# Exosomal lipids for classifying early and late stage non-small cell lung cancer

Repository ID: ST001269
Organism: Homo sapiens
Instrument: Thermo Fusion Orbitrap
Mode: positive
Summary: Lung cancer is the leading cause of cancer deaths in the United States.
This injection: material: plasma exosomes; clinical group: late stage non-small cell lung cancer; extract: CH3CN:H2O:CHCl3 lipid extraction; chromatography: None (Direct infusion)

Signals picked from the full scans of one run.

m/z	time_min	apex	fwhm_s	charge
461.364	6.90	7.5e4	59	-
558.901	6.90	6.1e4	199	-
446.123	6.90	6.1e4	113	-
728.632	6.90	5.5e4	145	-
711.706	6.90	5.1e4	108	-
814.688	6.90	4.9e4	124	-
333.283	6.90	4.7e4	65	-
253.216	6.90	4.1e4	38	-
300.700	6.99	5.0e4	86	-
591.430	6.99	4.8e4	48	-
373.098	6.99	4.5e4	145	-
787.669	7.25	4.0e4	38	-
850.786	7.34	3.9e5	32	-
1213.486	7.34	8.4e4	81	-
768.708	7.34	6.0e4	156	-
753.752	7.34	5.3e4	86	-
286.952	7.52	9.2e4	183	-
678.902	7.52	6.7e4	199	-
437.186	7.52	6.5e4	54	-
315.004	7.52	5.2e4	135	-
570.458	7.52	4.5e4	59	-
490.914	7.61	6.6e4	156	-
204.093	7.70	4.0e4	38	-
338.965	7.79	4.2e4	38	-
1213.727	7.88	8.3e4	38	-
780.553	7.88	7.9e4	129	-
194.147	7.88	5.2e4	102	-
365.105	7.88	5.1e4	48	-
759.588	7.88	4.6e4	38	-
824.769	8.15	1.3e5	22	-
1213.630	8.15	1.2e5	43	-
569.454	8.15	6.7e4	162	-
925.805	8.15	6.0e4	102	-
692.406	8.15	5.0e4	113	-
586.431	8.15	4.9e4	54	-
874.786	8.24	6.9e5	81	-
900.802	8.24	5.0e5	75	-
796.738	8.24	9.5e4	38	-
776.599	8.24	5.3e4	102	-
332.316	8.24	4.7e4	113	-
735.362	8.24	4.1e4	43	-
406.953	8.33	7.8e4	210	-
441.788	8.33	6.9e4	92	-
841.668	8.33	5.8e4	43	-
469.361	8.33	5.7e4	38	-
781.557	8.33	5.0e4	65	-
734.570	8.33	5.0e4	59	-
474.291	8.33	5.0e4	32	-
376.319	8.33	4.9e4	188	-
414.296	8.33	4.4e4	48	-
718.837	8.42	6.5e4	140	-
505.425	8.42	4.3e4	70	-
583.470	8.51	6.3e4	86	-
681.637	8.51	5.0e4	43	-
437.186	8.69	4.8e4	92	-
772.585	8.78	3.4e4	48	-
786.601	8.87	6.4e5	22	-
824.770	8.87	1.2e5	22	-
601.941	8.87	4.9e4	81	-
900.801	9.05	4.4e5	43	-
906.760	9.05	4.9e4	27	-
855.741	9.32	5.4e4	102	-
216.923	9.59	4.3e4	70	-
446.123	9.68	5.6e4	32	-
458.823	9.68	5.2e4	70	-
686.200	9.77	5.0e4	48	-
513.889	9.86	6.8e4	43	-
838.838	9.86	5.3e4	54	-
263.237	9.86	4.1e4	27	-
824.770	10.13	1.4e5	75	-
227.164	10.13	5.4e4	102	-
786.601	10.22	8.0e5	75	-
874.786	10.40	9.8e5	43	-
